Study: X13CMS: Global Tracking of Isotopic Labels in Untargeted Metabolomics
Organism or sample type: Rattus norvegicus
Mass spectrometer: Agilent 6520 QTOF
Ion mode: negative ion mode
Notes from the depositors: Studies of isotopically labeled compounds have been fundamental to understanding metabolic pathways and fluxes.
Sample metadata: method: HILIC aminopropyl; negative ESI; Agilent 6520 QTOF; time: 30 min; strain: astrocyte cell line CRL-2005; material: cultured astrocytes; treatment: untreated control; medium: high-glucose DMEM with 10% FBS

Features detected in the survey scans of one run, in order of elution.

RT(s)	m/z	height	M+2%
760	123.048	2.4e3	-
760	263.047	2.4e3	-
762	235.073	5.8e3	-
762	194.061	2.5e3	-
762	346.130	2.2e3	-
763	246.072	3.1e3	-
764	241.215	2.5e3	-
765	217.039	3.1e3	-
766	318.118	4.4e3	-
766	286.100	4.1e3	-
766	147.059	3.7e3	-
767	236.087	2.9e3	-
767	241.213	2.2e3	-
768	245.096	2.6e3	-
770	454.151	2.8e3	-
770	178.068	2.7e3	-
771	219.074	2.2e3	-
772	323.122	4.2e3	-
773	194.065	4.0e3	-
774	257.039	2.8e3	-
774	340.121	2.4e3	-
776	263.045	3.3e3	-
776	118.047	2.9e3	-
776	202.109	2.7e3	-
777	378.141	3.7e3	-
777	101.056	3.1e3	-
778	404.135	4.1e3	-
779	346.126	2.6e3	-
780	257.237	2.6e3	-
780	91.054	2.3e3	-
782	229.146	2.3e3	-
782	498.168	2.2e3	-
783	323.130	5.0e3	-
785	214.050	3.2e3	-
789	226.057	2.9e3	-
790	177.036	4.2e3	-
790	279.087	3.7e3	-
790	471.185	2.2e3	-
793	282.113	2.1e3	-
794	263.046	3.8e3	-
796	257.036	3.3e3	-
797	279.083	4.1e3	-
800	201.037	6.4e3	-
800	355.074	5.4e3	-
802	158.081	9.6e3	-
803	357.127	2.2e3	-
805	115.046	3.6e3	-
805	90.031	2.4e3	-
805	514.205	2.1e3	-
806	354.090	2.8e3	-
807	147.064	6.2e3	-
807	335.149	2.8e3	-
810	160.043	7.7e3	-
810	381.184	2.4e3	-
811	340.115	4.3e3	-
811	355.078	4.3e3	-
811	463.323	2.4e3	-
812	338.141	2.5e3	-
813	435.292	3.3e3	-
813	90.030	2.4e3	-
813	514.209	2.3e3	-
813	279.086	2.3e3	-
814	242.174	6.1e3	-
814	414.178	4.1e3	-
815	201.122	5.3e3	-
815	115.050	4.2e3	-
815	281.086	3.1e3	-
816	567.230	6.6e3	-
817	698.298	7.9e3	-
817	262.131	5.8e3	-
817	118.049	3.5e3	-
817	485.158	2.2e3	-
818	132.066	5.9e3	-
819	654.335	8.8e3	-
819	1069.521	2.4e3	-
820	284.114	9.5e3	-
820	785.403	7.0e3	-
820	316.144	5.6e3	-
820	807.384	4.9e3	-
820	829.366	4.3e3	-
820	677.318	3.9e3	-
820	546.250	3.6e3	-
820	221.011	3.6e3	-
820	295.121	3.5e3	-
820	282.114	2.4e3	-
822	514.204	2.8e3	-
822	343.132	2.5e3	-
823	472.175	8.4e3	-
823	452.138	3.1e3	-
824	281.088	3.1e3	-
824	720.280	3.0e3	-
824	235.078	2.9e3	-
824	938.452	2.2e3	-
824	145.058	2.2e3	-
825	513.201	9.7e3	-
825	523.266	5.1e3	-
825	438.179	2.6e3	-
825	245.094	2.5e3	-
826	112.051	3.8e3	-
827	666.251	2.4e3	-
827	621.299	3.3e3	-
827	851.347	2.7e3	-
827	257.039	2.5e3	-
827	90.031	2.2e3	-
828	442.157	2.7e3	-
830	589.212	5.0e3	-
830	514.276	3.4e3	-
830	226.054	3.3e3	-
830	473.180	2.3e3	-
831	121.029	5.5e3	-
831	87.043	2.5e3	-
834	437.165	3.1e3	-
834	382.137	2.5e3	-
834	625.224	2.5e3	-
835	340.124	2.3e3	-
836	167.063	2.5e3	-
836	343.131	2.4e3	-
837	284.265	1.0e4	-
838	226.052	3.2e3	-
839	244.984	2.4e3	-
840	305.094	5.6e3	-
840	619.283	4.0e3	-
840	225.070	3.9e3	-
840	227.199	3.5e3	-
840	458.147	2.9e3	-
840	241.215	2.8e3	-
841	117.062	8.9e3	-
842	281.086	2.8e3	-
843	348.145	2.7e3	-
843	355.076	2.6e3	-
843	226.058	2.5e3	-
844	267.104	4.7e3	-
844	599.313	4.6e3	-
844	142.021	2.3e3	-
847	316.138	5.0e3	-
847	224.064	2.7e3	-
848	208.070	4.6e3	-
848	214.047	3.8e3	-
848	263.037	3.3e3	-
848	272.086	2.4e3	-
848	257.041	2.4e3	-
849	269.106	3.7e3	-
850	102.056	8.8e3	-
850	235.079	2.7e3	-
850	245.096	2.2e3	-
851	598.302	5.5e3	-
852	316.134	4.1e3	-
852	334.135	3.6e3	-
853	289.094	2.8e3	-
853	340.132	2.7e3	-
855	329.099	3.0e3	-
856	341.107	5.8e3	-
856	311.132	4.2e3	-
856	165.063	2.3e3	-
857	124.991	5.5e3	-
857	194.987	3.6e3	-
857	263.051	3.5e3	-
857	289.096	2.6e3	-
858	61.020	4.4e3	-
858	231.132	2.5e3	-
858	156.002	5.0e3	-
858	234.053	2.4e3	-
858	233.044	2.1e3	-
859	257.044	2.1e3	-
859	154.945	2.1e3	-
860	68.996	4.3e3	-
861	326.126	2.6e3	-
862	263.046	3.3e3	-
863	269.100	4.6e3	-
864	210.043	6.3e3	-
864	117.062	4.0e3	-
864	275.101	2.3e3	-
864	247.110	2.3e3	-
866	604.323	2.6e3	-
867	178.051	9.3e3	-
867	95.980	4.0e3	-
867	305.089	3.3e3	-
868	138.025	2.7e3	-
869	571.283	5.1e3	-
869	267.094	4.5e3	-
869	103.040	3.8e3	-
870	244.984	2.5e3	-
870	292.987	2.2e3	-
870	100.986	2.1e3	-
871	196.058	7.3e3	-
871	263.050	2.8e3	-
871	232.025	2.4e3	-
872	296.119	2.9e3	-
873	156.998	5.0e3	-
873	146.044	2.2e3	-
874	134.972	3.1e3	-
874	253.215	2.9e3	-
875	188.020	8.0e3	-
876	569.268	3.4e3	-
877	154.048	3.7e3	-
878	448.303	4.1e3	-
879	834.520	4.5e3	-
879	144.991	3.8e3	-
879	190.018	3.3e3	-
879	289.093	2.2e3	-
880	835.521	2.4e3	-
880	177.034	2.1e3	-
881	267.082	4.5e3	-
881	239.017	2.4e3	-
882	836.534	4.3e3	-
882	237.014	3.2e3	-
883	355.068	2.8e3	-
885	166.037	5.1e3	-
885	810.520	3.7e3	-
885	355.064	2.9e3	-
885	812.535	2.7e3	-
886	83.025	2.1e3	-
887	309.109	2.5e3	-
888	172.014	2.6e3	-
889	94.925	8.3e3	-
889	290.989	3.1e3	-
890	788.535	3.7e3	-
890	248.041	3.4e3	-
890	263.053	2.9e3	-
891	176.984	4.6e3	-
892	786.521	7.4e3	-
892	269.245	2.5e3	-
893	281.246	5.9e3	-
893	174.006	3.5e3	-
896	758.489	3.7e3	-
896	248.043	3.4e3	-
897	760.505	6.1e3	18
897	292.988	2.7e3	-
898	73.030	9.8e3	-
901	732.475	2.8e3	-
902	343.088	5.4e3	-
905	131.058	2.5e3	-
905	241.920	2.4e3	-
907	239.923	3.7e3	-
907	152.028	2.5e3	-
908	261.054	8.0e3	-
908	260.986	4.3e3	-
909	241.065	2.9e3	-
912	277.055	2.9e3	-
913	251.024	3.5e3	-
915	368.965	3.2e3	-
917	527.086	2.2e3	-
921	131.054	2.2e3	-
923	271.084	9.5e3	-
924	250.026	6.1e3	-
924	134.894	3.9e3	-
925	505.104	2.6e3	-
926	184.024	2.6e3	-
926	343.969	2.6e3	-
926	165.056	2.4e3	-
926	690.007	2.3e3	-
926	225.073	2.3e3	-
927	624.065	4.0e3	-
927	668.025	3.4e3	-
927	241.066	2.9e3	-
928	251.019	7.8e3	-
928	543.011	7.5e3	26
928	286.976	5.0e3	-
928	771.060	2.9e3	-
929	279.078	2.8e3	-
930	164.000	4.9e3	-
930	263.052	4.3e3	-
930	749.080	2.6e3	-
930	432.126	2.4e3	-
931	366.073	4.8e3	-
931	793.042	2.3e3	-
932	271.076	9.4e3	-
932	646.046	5.3e3	-
932	501.044	2.8e3	-
932	638.083	2.8e3	30
932	491.087	2.5e3	-
932	523.027	2.5e3	-
933	273.000	6.6e3	-
933	591.133	2.1e3	-
933	272.004	5.2e3	-
933	564.994	4.1e3	-
933	235.041	2.3e3	-
934	396.016	4.9e3	-
934	336.077	4.4e3	-
934	616.103	2.3e3	-
935	304.067	6.2e3	-
937	184.026	3.2e3	-
938	513.069	3.6e3	-
940	241.063	3.1e3	-
940	535.050	2.2e3	-
944	183.962	9.2e3	-
945	271.077	8.8e3	-
945	624.088	2.3e3	-
945	467.125	2.3e3	-
946	127.050	4.7e3	-
947	131.053	2.2e3	-
948	98.966	3.6e3	-
948	52.981	2.1e3	-
948	345.086	3.5e3	-
948	152.022	3.2e3	-
950	465.137	3.6e3	-
950	288.066	3.3e3	-
950	467.130	2.2e3	-
951	216.038	7.8e3	-
951	130.957	2.9e3	-
952	352.117	9.8e3	-
952	379.083	5.3e3	-
952	36.967	4.8e3	-
952	216.078	3.9e3	-
952	218.036	3.4e3	-
952	408.176	3.2e3	-
952	135.044	2.9e3	-
952	174.043	2.8e3	-
952	166.026	2.8e3	-
952	311.132	2.5e3	-
952	316.121	2.2e3	-
953	222.133	8.8e3	-
953	276.053	7.6e3	-
953	376.100	5.2e3	-
953	319.139	4.5e3	-
953	361.136	4.1e3	-
953	378.093	4.0e3	-
953	475.956	3.4e3	-
953	163.039	3.2e3	-
953	401.129	2.7e3	-
953	343.182	2.2e3	-
954	240.020	4.9e3	-
954	385.020	4.8e3	-
954	386.919	3.2e3	-
954	241.919	2.4e3	-
955	202.047	9.8e3	-
955	94.925	6.9e3	-
955	360.127	5.9e3	-
955	291.092	5.6e3	-
955	349.047	3.3e3	-
955	441.078	2.3e3	-
956	145.998	8.0e3	-
956	291.094	5.6e3	-
956	176.984	5.0e3	-
956	268.101	4.8e3	-
956	405.099	4.5e3	-
956	199.068	3.0e3	-
956	210.036	2.9e3	-
956	392.136	2.6e3	-
956	214.045	2.1e3	-
957	271.084	9.1e3	-
957	211.062	5.1e3	-
957	328.983	4.4e3	-
957	246.979	3.6e3	-
957	208.070	3.3e3	-
957	492.012	3.0e3	-
957	410.008	2.9e3	-
957	402.030	2.4e3	-
957	147.995	2.3e3	-
958	252.045	9.7e3	-
958	288.011	8.5e3	-
958	196.058	6.0e3	-
958	212.060	5.9e3	-
958	636.020	3.5e3	-
958	718.036	3.5e3	-
958	374.035	3.0e3	-
958	639.987	2.8e3	-
958	257.046	2.5e3	-
958	402.986	2.3e3	-
959	410.984	8.6e3	-
959	885.992	3.4e3	-
959	803.988	3.4e3	-
959	171.039	3.3e3	-
959	614.981	2.6e3	-
959	340.986	2.4e3	-
959	506.007	2.4e3	-
959	209.060	2.3e3	-
960	508.074	8.3e3	-
960	209.003	3.8e3	-
960	171.042	3.5e3	-
960	967.996	3.2e3	-
960	670.010	2.9e3	-
960	686.011	2.7e3	-
960	720.012	2.3e3	-
960	360.062	2.3e3	-
960	428.014	2.3e3	-
960	389.105	2.2e3	-
960	524.066	2.1e3	-
961	373.008	8.4e3	-
961	291.006	7.6e3	-
961	591.036	4.4e3	-
961	800.032	3.9e3	-
961	337.233	3.8e3	-
961	964.031	3.6e3	-
961	1020.982	3.5e3	-
961	125.012	3.5e3	-
961	1049.997	2.8e3	-
961	778.997	2.8e3	-
961	617.026	2.6e3	-
961	861.005	2.2e3	-
961	802.011	2.2e3	-
961	844.979	2.1e3	-
962	504.988	5.2e3	-
962	882.031	3.8e3	-
962	938.981	3.7e3	-
962	750.994	3.5e3	-
962	1279.990	2.8e3	-
962	863.024	2.4e3	-
962	926.979	2.3e3	-
962	422.989	2.3e3	-
